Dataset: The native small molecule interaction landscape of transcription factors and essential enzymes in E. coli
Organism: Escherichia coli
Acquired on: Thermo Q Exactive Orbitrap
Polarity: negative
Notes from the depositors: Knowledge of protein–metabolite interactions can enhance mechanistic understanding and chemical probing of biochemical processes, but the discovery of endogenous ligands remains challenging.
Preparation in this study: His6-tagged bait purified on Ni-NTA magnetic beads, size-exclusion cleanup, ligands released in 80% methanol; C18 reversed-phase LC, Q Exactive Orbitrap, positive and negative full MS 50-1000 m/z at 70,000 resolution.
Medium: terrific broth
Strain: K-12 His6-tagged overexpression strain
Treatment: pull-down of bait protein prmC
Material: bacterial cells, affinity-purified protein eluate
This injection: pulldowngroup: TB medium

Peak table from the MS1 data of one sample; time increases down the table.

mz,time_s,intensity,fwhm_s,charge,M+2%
129.036,280,1.3e4,13,-,-
149.096,280,1.3e4,6,-,-
281.160,282,1.4e4,15,-,-
165.058,283,1.1e5,10,-,-
107.016,283,1.4e4,8,-,-
389.181,283,1.3e4,14,-,-
311.150,283,1.3e4,9,-,-
211.169,283,1.2e4,6,-,-
226.108,287,1.5e4,17,-,-
193.099,288,1.1e5,6,-,-
182.008,288,4.9e4,11,-,-
211.060,288,1.5e4,10,-,-
221.066,288,1.4e4,33,-,-
285.207,291,3.0e4,13,-,-
325.165,291,1.7e4,29,-,-
195.029,291,1.7e4,18,-,-
231.123,291,1.2e4,6,-,-
171.847,292,1.8e4,34,-,-
350.839,292,1.6e4,72,-,-
173.117,293,3.8e4,363,-,-
223.097,293,1.5e4,47,-,-
305.124,294,2.0e4,34,-,-
234.932,294,1.8e4,69,-,-
162.981,294,1.6e4,29,-,-
287.150,296,1.4e4,24,-,-
250.144,296,1.3e4,26,-,-
125.899,297,1.3e5,34,-,-
194.939,297,4.0e4,248,-,-
162.048,297,1.9e4,234,-,-
311.150,297,1.9e4,47,-,-
307.139,297,1.5e4,18,-,-
449.239,297,1.5e4,11,-,-
242.103,297,1.4e4,19,-,-
209.118,298,1.6e4,20,-,-
271.155,298,1.6e4,14,-,-
245.139,298,1.4e4,10,-,-
241.039,299,1.9e4,10,-,-
149.063,301,2.4e4,192,-,-
201.149,301,1.9e4,28,-,-
330.308,301,1.5e4,9,-,-
201.039,301,1.4e4,6,-,-
269.176,301,1.4e4,9,-,-
135.047,302,2.0e4,88,-,-
215.009,302,1.4e4,11,-,-
297.170,303,2.0e4,9,-,-
313.129,303,1.9e4,79,-,-
125.899,305,9.1e4,13,-,-
391.197,305,2.4e4,114,-,-
216.830,305,2.2e4,92,-,-
165.003,305,2.2e4,183,-,-
315.181,305,2.1e4,69,-,-
157.013,305,1.8e4,49,-,-
204.087,305,1.8e4,29,-,-
181.013,305,1.7e4,36,-,-
219.050,305,1.7e4,24,-,-
317.124,305,1.5e4,10,-,-
233.066,305,1.4e4,8,-,-
155.030,306,4.5e4,8,-,-
195.050,306,2.3e4,78,-,-
172.974,306,2.1e4,196,-,-
180.998,306,1.5e4,13,-,-
231.123,306,1.2e4,10,-,-
271.191,307,2.6e4,5,-,-
193.035,307,2.3e4,125,-,-
389.181,307,1.8e4,10,-,-
165.091,307,1.7e4,22,-,-
210.113,307,1.7e4,6,-,-
154.964,307,1.7e4,10,-,-
263.113,307,1.4e4,9,-,-
205.035,307,1.3e4,15,-,-
176.935,308,4.3e4,17,-,-
207.050,308,2.4e4,184,-,-
150.063,308,1.7e4,64,-,-
186.121,308,1.3e4,18,-,-
350.860,310,7.1e4,28,-,-
249.098,310,1.8e4,32,-,-
210.040,310,1.6e4,17,-,-
270.904,311,3.0e4,32,-,-
176.894,311,2.9e4,38,-,-
214.859,311,2.9e4,22,-,-
116.961,311,2.9e4,37,-,-
180.841,311,2.8e4,34,-,-
300.018,311,2.6e4,47,-,-
138.909,311,2.5e4,61,-,-
290.893,311,2.4e4,24,-,-
368.870,311,1.9e4,8,-,-
327.145,311,1.7e4,13,-,-
218.851,311,1.5e4,13,-,-
307.139,311,1.4e4,11,-,-
217.853,312,6.0e4,25,-,-
256.846,312,4.0e4,17,-,-
117.044,312,1.7e4,11,-,-
270.215,312,1.4e4,10,-,-
187.115,314,1.7e4,20,-,-
163.087,315,2.9e4,342,-,-
130.058,315,2.9e4,307,-,-
167.107,315,1.9e4,46,-,-
178.902,316,8.5e4,81,-,-
278.828,316,2.0e4,19,-,-
300.810,316,1.9e4,20,-,-
228.160,316,1.5e4,11,-,-
207.102,317,1.7e4,11,-,-
211.170,317,1.4e4,5,-,-
144.102,319,2.0e4,13,-,-
343.176,319,1.9e4,46,-,-
262.852,319,1.7e4,27,-,-
156.920,320,6.1e4,136,-,-
240.087,320,4.9e4,17,-,-
261.098,320,2.0e4,42,-,-
150.956,320,1.9e4,46,-,-
212.092,320,1.5e4,9,-,-
144.073,321,2.1e4,276,-,-
137.096,321,1.7e4,54,-,-
107.049,321,1.4e4,17,-,-
125.899,322,9.0e4,19,-,-
134.067,322,2.3e4,22,-,-
158.992,322,1.9e4,90,-,-
255.160,322,1.8e4,110,-,-
218.895,322,1.7e4,27,-,-
343.139,322,1.6e4,20,-,-
201.039,322,1.6e4,32,-,-
309.170,322,1.6e4,43,-,-
174.949,322,1.6e4,10,-,-
196.024,322,1.5e4,8,-,-
325.165,322,1.5e4,18,-,-
152.070,324,2.1e4,209,-,-
206.897,324,1.6e4,22,-,-
269.078,324,1.5e4,13,-,-
287.150,324,1.5e4,11,-,-
178.843,325,2.5e4,27,-,-
241.870,325,1.7e4,24,-,-
215.009,325,1.4e4,11,-,-
1381.969,327,1.5e4,15,-,-
197.902,329,2.7e4,57,-,-
234.932,329,1.6e4,9,-,-
125.899,330,9.3e4,18,-,-
244.874,330,6.9e4,60,-,-
359.171,330,1.9e4,31,-,-
174.949,330,1.5e4,15,-,-
228.160,331,1.8e4,13,-,-
165.091,331,1.6e4,9,-,-
224.915,331,1.6e4,18,-,-
245.139,331,1.4e4,8,-,-
311.186,333,1.1e5,8,-,-
179.074,333,9.3e4,6,-,-
215.164,333,6.5e4,8,-,-
118.028,333,2.1e4,286,-,-
324.859,333,1.7e4,29,-,-
125.034,333,1.7e4,33,-,-
144.054,333,1.6e4,18,-,-
140.977,334,3.1e4,47,-,-
350.839,334,2.4e4,43,-,-
297.170,334,1.9e4,20,-,-
343.139,334,1.6e4,17,-,-
256.926,335,2.5e4,45,-,-
270.215,335,1.6e4,10,-,-
117.044,335,1.5e4,11,-,-
250.144,335,1.2e4,8,-,-
284.867,336,4.7e4,56,-,-
160.083,336,3.7e4,19,-,-
400.867,338,7.8e4,34,-,-
190.954,338,4.0e4,41,-,-
390.831,338,2.9e4,47,-,-
456.803,338,2.5e4,47,-,-
233.190,338,1.5e4,20,-,-
237.134,338,1.5e4,17,-,-
277.144,339,7.4e4,8,-,-
206.949,339,2.7e4,41,-,-
122.966,340,8.6e4,45,-,-
184.967,340,5.5e4,45,-,-
296.919,340,2.9e4,38,-,-
144.974,340,2.3e4,45,-,-
150.008,340,2.3e4,90,-,-
194.988,340,1.6e4,11,-,-
341.160,340,1.5e4,10,-,-
214.942,340,1.3e4,11,-,-
161.063,341,2.8e4,89,-,-
362.890,341,2.2e4,27,-,-
226.108,341,1.4e4,19,-,-
327.254,343,2.9e4,10,-,-
506.831,343,2.7e4,28,-,-
223.097,343,1.6e4,9,-,-
137.096,343,1.5e4,9,-,-
281.139,343,1.4e4,8,-,-
167.107,343,1.3e4,10,-,-
334.896,344,1.1e5,38,-,-
612.796,344,1.9e4,18,-,-
139.050,344,1.9e4,258,-,-
207.102,344,1.5e4,17,-,-
287.150,344,1.2e4,9,-,-
244.985,345,1.1e5,17,-,-
180.988,345,7.2e4,18,-,-
440.860,345,4.2e4,33,-,-
546.824,345,2.3e4,24,-,-
293.124,345,1.5e4,11,-,-
294.903,347,5.2e4,39,-,-
146.045,347,2.5e4,299,-,-
147.080,347,2.1e4,24,-,-
188.938,348,8.2e4,47,-,-
163.079,348,2.0e4,66,-,-
125.899,349,8.7e4,13,-,-
250.144,349,1.5e4,15,-,-
359.207,349,1.4e4,8,-,-
166.956,350,3.0e4,45,-,-
202.952,350,1.8e4,24,-,-
216.830,350,1.8e4,34,-,-
227.985,350,1.7e4,13,-,-
133.065,350,1.5e4,28,-,-
127.014,352,1.9e4,122,-,-
221.066,352,1.6e4,11,-,-
224.915,352,1.5e4,13,-,-
226.006,353,2.1e4,28,-,-
188.100,353,1.6e4,19,-,-
389.181,353,1.6e4,22,-,-
161.035,354,2.4e4,208,-,-
307.139,355,1.7e4,13,-,-
245.139,355,1.7e4,10,-,-
233.066,355,1.6e4,23,-,-
225.185,355,1.6e4,33,-,-
202.108,355,1.5e4,13,-,-
215.009,355,1.4e4,13,-,-
117.044,357,1.5e4,17,-,-
107.016,357,1.4e4,9,-,-
237.113,359,3.3e4,15,-,-
311.222,359,2.0e4,6,-,-
257.066,359,1.5e4,9,-,-
181.035,361,2.1e4,24,-,-
271.191,362,4.0e4,13,-,-
195.138,362,1.9e4,29,-,-
174.954,363,7.1e4,224,-,-
155.946,363,5.6e4,220,-,-
341.160,363,1.7e4,15,-,-
173.956,364,1.0e5,211,-,-
302.985,364,2.0e4,65,-,-
145.068,364,1.7e4,48,-,-
226.108,364,1.6e4,9,-,-
263.113,366,1.6e4,14,-,-
125.899,367,9.6e4,24,-,-
156.943,367,3.5e4,152,-,-
193.086,367,2.5e4,283,-,-
171.847,367,1.9e4,13,-,-
227.055,367,1.5e4,8,-,-
166.993,368,5.6e4,9,-,-
249.098,368,2.1e4,9,-,-
433.244,368,2.0e4,27,-,-
165.091,368,1.9e4,27,-,-
130.991,368,1.7e4,11,-,-
315.181,368,1.7e4,32,-,-
194.081,368,1.5e4,11,-,-
160.060,369,1.3e5,232,-,-
166.983,369,3.1e4,198,-,-
177.055,369,2.3e4,263,-,-
195.050,369,2.3e4,43,-,-
194.988,369,2.0e4,23,-,-
293.124,369,1.9e4,20,-,-
235.118,369,1.9e4,57,-,-
207.102,369,1.9e4,10,-,-
226.006,369,1.4e4,8,-,-
230.985,371,1.2e5,11,-,-
270.207,371,5.9e4,5,-,-
146.992,371,3.4e4,47,-,-
165.058,371,2.4e4,26,-,-
257.066,371,2.0e4,10,-,-
303.108,371,1.7e4,15,-,-
233.066,371,1.5e4,6,-,-
153.966,372,2.5e4,159,-,-
135.029,373,5.6e4,153,-,-
163.024,373,4.0e4,202,-,-
140.985,373,2.7e4,197,-,-
368.870,373,2.2e4,9,-,-
181.050,373,1.9e4,260,-,-
131.053,373,1.8e4,269,-,-
327.181,375,8.1e4,8,-,-
235.953,375,7.5e4,31,-,-
191.019,375,7.0e4,44,-,-
208.934,375,4.2e4,34,-,-
290.893,375,3.4e4,25,-,-
118.997,375,3.3e4,55,-,-
297.170,375,3.2e4,19,-,-
400.762,375,2.8e4,41,-,-
176.935,375,2.7e4,21,-,-
196.894,375,2.5e4,8,-,-
193.035,375,2.4e4,28,-,-
219.050,375,2.0e4,28,-,-
193.089,376,1.4e5,4,-,-
350.860,376,9.8e4,36,1,-
147.029,376,6.0e4,258,-,-
270.904,376,5.1e4,49,-,-
191.055,376,4.9e4,197,-,-
175.024,376,3.9e4,80,-,-
270.888,376,3.8e4,51,-,-
313.931,376,3.5e4,37,-,-
295.831,376,3.0e4,12,-,-
197.902,376,2.9e4,16,-,-
157.013,376,2.5e4,40,-,-
403.197,376,2.3e4,10,-,-
234.157,376,2.2e4,291,-,-
287.150,376,1.9e4,13,-,-
231.051,376,1.8e4,9,-,-
359.207,376,1.7e4,11,-,-
330.999,377,2.9e4,309,-,-
256.846,378,5.7e4,65,-,-
331.283,378,2.4e4,279,-,-
128.070,378,2.3e4,29,-,-
152.985,378,2.2e4,114,-,-
397.763,378,2.0e4,6,-,-
257.239,379,2.5e4,293,-,-
195.065,379,2.2e4,254,-,-
168.102,379,2.1e4,16,-,-
371.171,379,1.7e4,10,-,-
236.979,381,8.7e4,14,-,-
255.196,381,6.8e4,35,-,-
174.076,382,3.8e4,352,-,-
139.002,382,2.7e4,295,-,-
307.154,382,2.5e4,9,-,-
133.067,382,2.4e4,10,-,-
269.077,382,2.3e4,47,-,-
281.139,382,1.8e4,29,-,-
271.228,382,1.6e4,9,-,-
125.899,383,9.7e4,10,-,-
218.104,383,8.2e4,9,-,-
340.795,383,5.4e4,58,-,-
294.982,383,4.9e4,14,-,-
369.300,383,4.4e4,7,-,-
337.796,383,4.1e4,55,-,-
334.797,383,3.5e4,40,-,-
339.796,383,3.1e4,36,-,-
398.761,383,2.4e4,12,-,-
179.034,383,2.3e4,233,-,-
357.228,383,2.2e4,10,-,-
318.848,383,2.1e4,16,-,-
241.976,384,7.7e4,71,-,-
123.080,384,2.2e4,219,-,-
162.018,384,2.2e4,100,-,-
185.111,384,2.1e4,240,-,-
285.207,386,3.8e4,36,-,-
143.914,386,3.1e4,67,-,-
127.002,386,2.4e4,48,-,-
240.087,386,2.1e4,23,-,-
415.233,386,1.9e4,19,-,-
274.880,387,6.5e4,54,-,-
286.002,387,4.5e4,69,-,-
338.795,387,4.0e4,55,-,-
150.055,387,2.5e4,223,-,-
249.149,387,2.5e4,299,-,-
180.066,387,2.2e4,71,-,-
197.044,387,2.1e4,16,-,-
316.847,387,2.1e4,16,-,-
212.092,387,2.1e4,31,-,-
210.040,387,2.0e4,19,-,-
112.039,388,4.9e4,390,-,-
195.138,388,2.9e4,7,-,-
302.985,388,2.4e4,7,-,-
269.175,388,2.4e4,81,-,-
255.160,388,2.3e4,24,-,-
311.186,388,2.3e4,28,-,-
137.096,388,1.8e4,15,-,-
236.105,389,1.1e5,6,-,-
221.154,389,9.2e4,6,-,-
223.133,389,4.3e4,139,-,-
209.154,389,4.2e4,15,-,-
393.101,389,4.2e4,8,-,-
176.894,389,2.7e4,39,-,-
336.795,389,2.0e4,15,-,-
295.155,391,5.6e4,10,-,-
225.149,391,4.2e4,39,-,-
341.233,391,4.2e4,16,-,-
116.894,391,3.7e4,80,-,-
299.186,391,3.0e4,63,-,-
262.852,391,3.0e4,45,-,-
122.966,391,2.7e4,21,-,-
165.091,391,2.1e4,10,-,-
250.144,392,5.6e4,16,-,-
300.018,392,3.6e4,60,-,-
195.029,392,2.0e4,39,-,-
325.202,392,1.9e4,11,-,-
209.118,392,1.8e4,11,-,-
170.995,393,4.0e4,170,-,-
277.180,393,2.8e4,138,-,-
161.035,393,2.3e4,36,-,-
162.019,393,2.0e4,6,-,-
221.121,394,1.0e5,15,-,-
147.083,394,6.2e4,41,-,-
397.186,394,4.2e4,13,-,-
177.094,394,3.3e4,25,-,-
150.956,394,2.4e4,57,-,-
344.979,396,1.3e5,6,-,-
280.983,396,1.2e5,8,-,-
262.976,396,1.1e5,8,-,-
196.909,396,7.0e4,120,-,-
241.870,396,4.9e4,56,-,-
342.798,396,2.3e4,24,-,-
385.187,396,2.3e4,16,-,-
411.347,397,5.5e4,6,-,-
217.180,397,4.2e4,10,-,-
151.987,397,3.7e4,104,-,-
355.203,397,2.6e4,15,-,-
157.013,397,2.3e4,14,-,-
118.931,398,9.2e4,82,-,-
316.192,398,4.4e4,14,-,-
